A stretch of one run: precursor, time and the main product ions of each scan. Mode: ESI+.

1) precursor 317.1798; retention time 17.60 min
strong (>30%): 116.9967 118.0890 299.2540
medium (5-30%): 119.0623 205.1241 257.3211 261.2248 271.2221 275.1623 300.2834

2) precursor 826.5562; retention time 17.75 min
strong (>30%): 627.6497
medium (5-30%): 221.9785 641.6771 725.5952
weak (<5%): 341.4028 728.6420

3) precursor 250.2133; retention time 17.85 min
strong (>30%): 232.1679
medium (5-30%): 138.1128 151.1131 153.1090 190.1552 194.1377 204.2455 208.2129 222.2430 233.2238

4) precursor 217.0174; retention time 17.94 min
strong (>30%): 147.0461 155.1106 156.9998 173.0260 175.0786 175.9164 199.1060
medium (5-30%): 121.0748 133.0385 161.0622

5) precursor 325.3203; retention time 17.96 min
strong (>30%): 307.2183
medium (5-30%): 235.2418 253.1904 265.0326 267.2206 269.2099 279.2807 284.2672 289.2575 308.2972

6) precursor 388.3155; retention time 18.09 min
strong (>30%): 370.2189 371.2249
medium (5-30%): 269.2310 302.9868 328.2972 329.2902 332.2032 343.2794 379.4310 380.3019

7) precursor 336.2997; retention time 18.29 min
strong (>30%): 280.1982 318.3018
medium (5-30%): 122.1295 198.0656 276.2979 279.2657 290.2950 300.3142 315.2470 319.3322

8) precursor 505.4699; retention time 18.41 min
strong (>30%): 364.3504 487.3863 488.4196
medium (5-30%): 278.2132 420.0961 445.4073 447.3117 449.3164 460.9509 489.2195

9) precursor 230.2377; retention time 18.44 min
strong (>30%): 88.0117 89.1020 102.0016 103.0042
medium (5-30%): 101.1169 115.9700 117.0794 130.1030 145.1446 192.1829

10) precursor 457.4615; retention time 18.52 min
strong (>30%): 228.1738 229.1645 230.1370
medium (5-30%): 372.1423 439.2770 440.3180
weak (<5%): 397.2993

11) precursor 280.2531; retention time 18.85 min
strong (>30%): 245.1675 263.1960
medium (5-30%): 262.2180
weak (<5%): 165.1480 178.1569 179.1070 184.1913 206.0307 224.1534

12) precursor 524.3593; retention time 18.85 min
strong (>30%): 184.0731
medium (5-30%): 185.0767 186.0775

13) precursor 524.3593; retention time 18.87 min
strong (>30%): 184.0492 506.4529
medium (5-30%): 185.0530 186.0340 339.3698

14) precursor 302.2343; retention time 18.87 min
strong (>30%): 302.2359
medium (5-30%): 218.1259
weak (<5%): 141.1649 171.9774 217.1211 248.0043 259.3227 275.1753 285.2202 293.1382

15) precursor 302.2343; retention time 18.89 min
strong (>30%): 284.2330 285.1992
medium (5-30%): 187.1118 218.1113 220.0909 267.2564
weak (<5%): 149.0396 258.1812 266.2506 282.2688

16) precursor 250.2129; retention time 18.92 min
strong (>30%): 191.1603 231.2823 232.2409
medium (5-30%): 110.1088 127.9040 137.1526 165.1270 180.1890 197.1156 208.1789

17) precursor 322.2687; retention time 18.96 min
strong (>30%): 304.2819 305.3132
medium (5-30%): 238.2036 262.1946 263.2101 280.2920 286.3160 287.2606 294.3470 303.2819

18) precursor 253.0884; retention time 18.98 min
strong (>30%): 235.1479 236.1525
medium (5-30%): 59.0537 192.9943 195.0122 196.0772 207.1946 211.0673 217.1869 218.1896

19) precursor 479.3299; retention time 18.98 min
strong (>30%): 419.2551 479.3318
medium (5-30%): 124.9997 163.0155 181.0260 184.0732 420.2585
weak (<5%): 166.0626 239.2366 283.2631

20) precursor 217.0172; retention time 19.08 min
strong (>30%): 155.0215 157.0068 173.0273 199.1562
medium (5-30%): 111.0696 133.0790 159.1437 175.0832 175.9459 189.1835

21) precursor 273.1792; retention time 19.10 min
strong (>30%): 255.2352
medium (5-30%): 135.0871 149.0905 203.1972 213.1874 217.1263 227.1848 231.2441 245.2177 256.1978

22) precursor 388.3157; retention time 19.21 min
strong (>30%): 370.3105 371.2549
medium (5-30%): 163.0537 267.1605 328.2023 344.1723 347.2513 379.8609
weak (<5%): 269.3215 330.4035

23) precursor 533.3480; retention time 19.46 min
strong (>30%): 392.3032 473.2896 515.4026 516.4471 524.9410
medium (5-30%): 413.2588 445.3968 451.2937 474.3221 487.2269

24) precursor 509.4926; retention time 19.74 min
strong (>30%): 184.0731
medium (5-30%): 155.0105 207.0310 243.1571 255.2508 298.3256 302.7567 322.0083 348.8697 450.9793

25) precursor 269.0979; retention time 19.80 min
strong (>30%): 233.2233 251.1892
medium (5-30%): 109.1299 123.1021 137.0905 149.1905 163.1568 209.2022 227.1536 237.2672

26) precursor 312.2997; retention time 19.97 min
strong (>30%): 284.3483 294.3079
medium (5-30%): 151.1093 152.1469 186.0336 234.2561 256.2634 270.2620 276.2836 295.2544

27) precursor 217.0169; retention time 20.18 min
strong (>30%): 155.0361 157.1498 173.0214 176.0655 199.1422
medium (5-30%): 133.0686 147.1220 157.9665 161.1350 175.1284

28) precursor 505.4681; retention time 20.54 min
strong (>30%): 264.2925 487.4056 488.3651
medium (5-30%): 184.0760 198.9274 445.3415 446.3550 447.4941 461.5523 463.3780

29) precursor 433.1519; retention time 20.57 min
strong (>30%): 335.2064 377.1082
medium (5-30%): 215.0883 223.0191 244.9668 271.1948 279.0677 321.0213
weak (<5%): 334.4158

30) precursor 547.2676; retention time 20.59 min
strong (>30%): 490.4108 491.2837 529.4821 530.4576
medium (5-30%): 221.0215 441.4376 486.8796 487.4988 488.9643 511.2979

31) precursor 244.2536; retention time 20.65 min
strong (>30%): 187.1665 226.1718 227.1246
medium (5-30%): 83.0422 91.0559 102.1229 188.1707 188.7876 202.1798 242.1978

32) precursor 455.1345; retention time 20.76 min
strong (>30%): 437.3680 446.8127
medium (5-30%): 323.1859 375.1314 393.9437 395.1657 397.2032 436.3776 438.2490 447.4406

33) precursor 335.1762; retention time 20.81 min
strong (>30%): 243.1795 271.2219 279.1038 317.3498
medium (5-30%): 122.9982 195.0983 223.0611 277.2259 293.2638 299.2801

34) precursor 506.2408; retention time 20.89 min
strong (>30%): 254.2520
medium (5-30%): 447.4482 449.2977 489.4488 490.3398
weak (<5%): 219.2465 366.4193 422.3607 446.7956 488.4709

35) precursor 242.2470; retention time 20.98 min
strong (>30%): 88.0836 102.0675 116.1088
medium (5-30%): 130.1118 144.1147 158.1591 181.1342 200.1675 225.2049 226.0810

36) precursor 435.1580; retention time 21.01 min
strong (>30%): 435.1584
medium (5-30%): 124.9996 184.0730 244.9970 378.0939
weak (<5%): 246.0002 247.0015 321.0273 322.0309 379.0957

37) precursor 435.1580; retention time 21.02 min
strong (>30%): 337.1721 378.0991 379.1080 417.3726
medium (5-30%): 280.0642 321.1072 322.0455 322.9273 335.2200 377.0544

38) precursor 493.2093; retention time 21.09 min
strong (>30%): 433.3456 475.4008
medium (5-30%): 221.1216 361.3563 405.3220 437.3139 449.0081 451.4645 474.5474 476.3726

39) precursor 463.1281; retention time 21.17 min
strong (>30%): 193.0621 257.0336
medium (5-30%): 128.9539 163.0517 177.0672 179.0463 423.2249
weak (<5%): 129.0212 215.2446 419.2489

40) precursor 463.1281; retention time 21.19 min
strong (>30%): 257.0851 445.4537 446.2228
medium (5-30%): 192.9743 297.2779 353.2384 403.2552 405.3608 427.3718 444.3358

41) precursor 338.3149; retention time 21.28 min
strong (>30%): 282.1885 320.2319 321.2939
medium (5-30%): 211.9569 226.0637 240.0978 278.2177 296.3501 303.3082 310.2599

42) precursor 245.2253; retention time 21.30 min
strong (>30%): 133.0261 147.0221 149.0747 161.0635 162.0747 163.1126 175.0931 176.0997 189.0977 190.1086

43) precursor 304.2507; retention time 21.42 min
strong (>30%): 287.2432
medium (5-30%): 177.1169 189.1108 203.2277 259.3171 269.2566 286.2692
weak (<5%): 175.2102 220.1465 262.1956

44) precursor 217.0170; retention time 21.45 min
strong (>30%): 118.9918 133.0183 147.0500 157.0953 161.0462 173.0892 175.1969
medium (5-30%): 155.0866 176.0492 199.1047

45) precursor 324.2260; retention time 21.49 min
strong (>30%): 306.2763 307.2068 324.2293
medium (5-30%): 123.1037 226.2788 254.2651 265.2358 268.2145 282.2519 288.2580

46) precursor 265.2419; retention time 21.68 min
strong (>30%): 246.2465 247.2192
medium (5-30%): 95.0461 109.0675 110.0596 123.0568 124.0522 150.0762 164.1148 166.2003

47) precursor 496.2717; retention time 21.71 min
strong (>30%): 104.1067 184.0730
medium (5-30%): 217.0177 478.3266
weak (<5%): 128.9531 364.0223

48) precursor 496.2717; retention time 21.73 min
strong (>30%): 217.0031 302.2700 478.4140
medium (5-30%): 184.0652 436.0799 438.3994 440.2359 479.4568 487.9846
weak (<5%): 439.4129

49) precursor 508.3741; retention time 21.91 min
strong (>30%): 103.9970 421.3427 490.3475 508.3709
medium (5-30%): 184.0028 406.3329 431.2803 448.3530 489.5674 491.3004

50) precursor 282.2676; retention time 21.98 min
strong (>30%): 246.1941 247.1932 264.2229 265.2010
weak (<5%): 128.0712 166.1000 245.1843 263.2538

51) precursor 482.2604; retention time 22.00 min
strong (>30%): 421.2388 465.3639
medium (5-30%): 103.9745 167.8115 422.2719 423.2880 463.4487 464.3108
weak (<5%): 425.2690 439.3163

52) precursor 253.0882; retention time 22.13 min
strong (>30%): 192.9557 195.0084 211.0385 234.2080 235.1675
medium (5-30%): 137.1552 196.2297 207.2085 217.2694 236.1393

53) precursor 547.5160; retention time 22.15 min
strong (>30%): 268.2846 280.2737
medium (5-30%): 245.2220 263.2538
weak (<5%): 530.4645

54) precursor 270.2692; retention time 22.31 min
strong (>30%): 235.2553 253.2685
medium (5-30%): 233.2451 234.2416 252.2533

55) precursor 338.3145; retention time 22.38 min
strong (>30%): 320.3356 321.1969
medium (5-30%): 152.0012 240.1010 254.2001 268.1899 278.2822 282.3237 296.2318 303.3728

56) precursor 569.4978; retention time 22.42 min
strong (>30%): 465.3834 483.4288 509.3734 551.5985 552.4363
medium (5-30%): 485.1953 487.3980 510.5675 511.3264 553.4907

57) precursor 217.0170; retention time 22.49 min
strong (>30%): 119.1000 132.9324 147.0679 155.0697 157.0715 172.9453 175.9960 199.0727
medium (5-30%): 161.0897 175.0586

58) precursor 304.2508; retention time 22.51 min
strong (>30%): 201.1272 202.1306
medium (5-30%): 118.8687 173.0959 174.0980 188.1982 220.1409 285.8990 287.2363
weak (<5%): 259.9797

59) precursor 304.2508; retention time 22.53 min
strong (>30%): 287.1877
medium (5-30%): 189.1633 201.0255 202.1168 203.1516 220.1746 269.1610 286.1753
weak (<5%): 177.0938 259.2310

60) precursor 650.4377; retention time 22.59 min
strong (>30%): 184.0064
medium (5-30%): 589.1423 632.4955 633.5283
weak (<5%): 590.4457 592.3304

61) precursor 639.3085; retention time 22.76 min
strong (>30%): 527.1849 583.2474
medium (5-30%): 394.0895 395.0904 526.1832 582.2449 639.3109
weak (<5%): 337.0225 393.0865

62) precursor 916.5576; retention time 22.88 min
strong (>30%): 581.2422 637.3047
medium (5-30%): 393.0861 525.1791

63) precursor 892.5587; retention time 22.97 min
strong (>30%): 581.2424 637.3049
medium (5-30%): 256.2633 393.0864 525.1793

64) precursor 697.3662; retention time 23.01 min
strong (>30%): 337.0231 393.0860 525.1775 581.2419
medium (5-30%): 147.1174 469.1111 637.3030 659.2889
weak (<5%): 239.0470 481.5075

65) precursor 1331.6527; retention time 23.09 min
strong (>30%): 610.4087 1013.3853 1246.5621 1274.6793
medium (5-30%): 659.9115 695.5195 744.4369 1279.9125 1283.2963 1309.4478

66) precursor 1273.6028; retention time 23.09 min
strong (>30%): 581.2426 637.3047
medium (5-30%): 393.0856 525.1815
weak (<5%): 102.8508 213.1655 631.9056 672.6565 979.9346 981.3072

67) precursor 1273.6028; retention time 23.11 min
strong (>30%): 581.2878 637.3793
medium (5-30%): 525.2474

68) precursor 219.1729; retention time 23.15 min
strong (>30%): 93.1223 121.0805 135.1374 149.1606 163.2012 177.1634 191.1453 201.1348 203.1522
medium (5-30%): 158.9879

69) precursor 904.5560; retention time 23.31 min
strong (>30%): 581.2417 637.3041
medium (5-30%): 393.0858 525.1785
weak (<5%): 268.2630

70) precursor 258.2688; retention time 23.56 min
strong (>30%): 88.0632 89.0385 102.0276 103.1429 116.0604
medium (5-30%): 117.0461 130.0709 159.1927 187.2223 201.2501

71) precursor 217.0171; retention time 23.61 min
strong (>30%): 155.0181 157.0835 173.0658 175.1137 176.0272 199.1742
medium (5-30%): 115.0244 133.0435 135.0957 189.1142

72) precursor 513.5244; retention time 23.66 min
strong (>30%): 256.2342 257.2418 258.2311
weak (<5%): 495.4249

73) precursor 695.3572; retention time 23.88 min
strong (>30%): 440.3617 606.0684 610.0300 611.2014 635.3974 651.4594 659.5291 677.0306 677.6984 686.8264

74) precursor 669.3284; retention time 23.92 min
strong (>30%): 313.1196 369.1820 557.2051 613.2675
medium (5-30%): 181.0258 245.0929 283.1090 669.3301
weak (<5%): 227.0462 501.1445

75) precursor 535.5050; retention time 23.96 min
strong (>30%): 268.2095 519.2657 526.8795 527.4944
medium (5-30%): 256.3026 279.3225 414.9373 503.2427 517.4273 518.4338

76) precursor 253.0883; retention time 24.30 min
strong (>30%): 193.0188 195.0896 210.9988 235.1497
medium (5-30%): 59.0784 123.1096 196.1624 197.1929 217.1139 236.2137

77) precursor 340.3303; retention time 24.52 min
strong (>30%): 280.2423 298.2650 312.3857 322.2820
medium (5-30%): 186.0139 200.0986 284.0724 294.3337 295.3579 323.2360

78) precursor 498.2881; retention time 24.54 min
strong (>30%): 216.9715
medium (5-30%): 304.3553 438.4291 479.5851 480.4326 481.4324

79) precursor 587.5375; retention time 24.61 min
strong (>30%): 306.2596 446.4758 527.5533 529.4433 569.5331 570.5742
medium (5-30%): 370.2394 457.3961 499.3719 551.4045

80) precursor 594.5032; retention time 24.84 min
strong (>30%): 282.2789 313.2358 344.1924 346.2079
medium (5-30%): 245.2262 248.0986 263.2368 264.1810 280.2634 362.2028

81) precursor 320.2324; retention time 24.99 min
strong (>30%): 302.2570 303.2702
medium (5-30%): 95.0306 151.1160 193.2348 208.1540 232.0403 278.2207 285.2147 301.2965

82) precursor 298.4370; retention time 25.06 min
strong (>30%): 263.1991 280.3223 281.1931
medium (5-30%): 199.1674 245.1190 262.2285
weak (<5%): 151.1224 214.1925 256.2102 282.1662

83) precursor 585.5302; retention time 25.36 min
strong (>30%): 304.3263 525.3600 567.5771 568.5510 585.5250
medium (5-30%): 500.3015 527.3530 528.3251 549.3948 550.4987

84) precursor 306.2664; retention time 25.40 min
strong (>30%): 306.2661
weak (<5%): 150.1741 209.2628 217.0160

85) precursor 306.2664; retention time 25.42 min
strong (>30%): 165.1369 271.2246 288.2253 289.2503
medium (5-30%): 135.0916 149.0740 166.0782 175.1328 176.0760 232.1705

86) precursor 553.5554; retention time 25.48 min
strong (>30%): 270.2551 271.2497 282.2147 283.2594 284.2508
medium (5-30%): 272.2502 535.5146
weak (<5%): 536.3829

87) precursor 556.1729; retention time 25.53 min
strong (>30%): 538.5059 539.4742
medium (5-30%): 373.1989 495.4447 496.3795 497.5362 498.5726 513.3707 521.4195 537.5433

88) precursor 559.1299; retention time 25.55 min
strong (>30%): 559.1304
medium (5-30%): 364.1434
weak (<5%): 99.9390 128.1638 128.9532 148.9195 209.9962 273.3299 364.2493 416.2584

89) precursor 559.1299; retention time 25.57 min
strong (>30%): 364.1658 411.4579 499.4047 501.4389 515.4207 523.5127 540.7045 541.4312 542.3657
medium (5-30%): 425.4341

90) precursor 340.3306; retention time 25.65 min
strong (>30%): 309.2292 322.2732
medium (5-30%): 242.1436 266.3181 280.2962 284.2819 298.2945 312.3560 323.3072 325.1201

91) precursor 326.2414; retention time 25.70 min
strong (>30%): 298.3254 308.2902
medium (5-30%): 267.1976 309.2740
weak (<5%): 266.0362 307.2278

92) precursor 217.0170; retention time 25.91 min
strong (>30%): 155.0582 157.0505 173.1538 199.1614
medium (5-30%): 115.0327 128.9843 147.1337 158.0613 174.9794 175.9946

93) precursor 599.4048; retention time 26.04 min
strong (>30%): 219.1741 220.1775 221.1804

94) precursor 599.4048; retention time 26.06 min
strong (>30%): 219.0604 220.0852 221.0998
medium (5-30%): 526.2275 581.6926 582.4744
weak (<5%): 203.0910 525.2243 580.9448

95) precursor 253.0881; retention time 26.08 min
strong (>30%): 193.0199 195.0204 211.0045 235.1582 236.2250
medium (5-30%): 59.0736 138.1663 151.0678 196.1082 217.2137

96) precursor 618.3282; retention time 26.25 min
strong (>30%): 336.2006 533.1917 558.1947 559.3923 560.4482 561.3176 574.7908 599.9073 600.5526 601.4715

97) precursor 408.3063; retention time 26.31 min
strong (>30%): 221.1144 249.1476 250.1347 266.1488 362.3265
medium (5-30%): 220.2070 222.0963 248.1540 390.3284 406.3016

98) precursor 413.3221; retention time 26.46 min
strong (>30%): 413.3280
medium (5-30%): 395.3244
weak (<5%): 231.1566 245.0540 301.0905 313.2939 325.3287 353.2048 367.4209 396.3636

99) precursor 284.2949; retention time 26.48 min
strong (>30%): 248.2686 249.2522 266.2782 267.2520
medium (5-30%): 247.2825
weak (<5%): 150.1549 164.1162 178.1388 199.2307 214.2487

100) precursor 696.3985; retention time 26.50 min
strong (>30%): 171.1618 227.1605 678.4360
medium (5-30%): 199.0825 377.2960 422.3069 463.3972 490.3770 640.4402 679.4423

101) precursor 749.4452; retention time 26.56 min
strong (>30%): 696.5042
medium (5-30%): 184.0691 664.4863 688.5742 689.5625 693.5649 714.5685 718.8185 731.5978 732.5351

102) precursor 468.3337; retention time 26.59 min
strong (>30%): 294.3151 295.3185 296.3217 314.3323 450.3236 468.3340
medium (5-30%): 312.3256 313.3289 394.2977 449.3221

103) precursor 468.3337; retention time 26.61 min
strong (>30%): 449.4198 450.3952
medium (5-30%): 312.3801 313.3617 314.3755 425.3508
weak (<5%): 448.5246

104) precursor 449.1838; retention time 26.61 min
strong (>30%): 294.3153
medium (5-30%): 295.3185

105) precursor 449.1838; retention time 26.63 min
strong (>30%): 294.2797 295.2753
medium (5-30%): 242.9483 393.0757 417.1202
weak (<5%): 431.3684

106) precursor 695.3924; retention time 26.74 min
strong (>30%): 581.2776 637.3403
medium (5-30%): 353.1877 695.3994
weak (<5%): 525.2117

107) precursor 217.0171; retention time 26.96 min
strong (>30%): 155.0236 157.0283 173.0300 175.9876 199.0026
medium (5-30%): 109.0844 129.0221 147.1269 161.0396 175.1136

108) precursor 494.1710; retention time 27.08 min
strong (>30%): 475.4742 476.4655
medium (5-30%): 340.3376 409.1467 434.3883 458.4259 459.4454 477.4645
weak (<5%): 450.8154 474.4584

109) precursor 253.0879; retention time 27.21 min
strong (>30%): 59.0490 192.9798 195.0067 210.9550 235.2244
medium (5-30%): 165.1928 179.1713 196.1103 217.2659 236.1478

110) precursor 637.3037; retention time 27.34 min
strong (>30%): 581.2382 637.3004
medium (5-30%): 133.0859 353.1873 393.0864 525.1776
weak (<5%): 177.1121 337.0243

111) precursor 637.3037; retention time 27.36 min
strong (>30%): 581.3198
medium (5-30%): 353.2204 393.1246 502.8719 525.2657 629.0004

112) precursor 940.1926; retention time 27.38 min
strong (>30%): 566.1409
medium (5-30%): 339.9746 584.1574 923.1035
weak (<5%): 538.1515 853.7093

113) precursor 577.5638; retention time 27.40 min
strong (>30%): 282.2750 296.3005
medium (5-30%): 265.2915 495.1578 517.4173 559.5627 560.4531 561.3055 568.9957
weak (<5%): 493.2292

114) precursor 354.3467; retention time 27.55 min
strong (>30%): 102.9908 175.0984 336.3376 337.3032
medium (5-30%): 266.9823 280.1841 294.2551 319.3560 326.3965
weak (<5%): 295.2919

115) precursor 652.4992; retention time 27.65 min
strong (>30%): 171.0527 227.1187
medium (5-30%): 567.2305 594.5801 596.4286 634.5185 635.4088
weak (<5%): 592.5052 597.2700

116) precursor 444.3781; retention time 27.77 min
strong (>30%): 300.3611 426.4681 427.4318
medium (5-30%): 339.7815 370.3988 386.3829 388.3437 402.3406 424.1165 429.4811

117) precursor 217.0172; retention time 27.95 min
strong (>30%): 155.0332 157.0740 173.0896 199.1133
medium (5-30%): 111.0696 115.0498 158.0144 161.1779 175.1367 176.0134

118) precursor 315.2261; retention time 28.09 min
strong (>30%): 296.3020 297.2194
medium (5-30%): 117.0556 187.1126 230.1651 241.2138 255.0597 259.2217 269.0892 298.2260

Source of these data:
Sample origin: Homo sapiens
Acquired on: LTQ Orbitrap Velos
Material: Calu-3 2B4 cells
Time: 3 hours
Method: lipidomics, positive mode
Treatment: MERS-CoV delta4b mutant infection
Dataset: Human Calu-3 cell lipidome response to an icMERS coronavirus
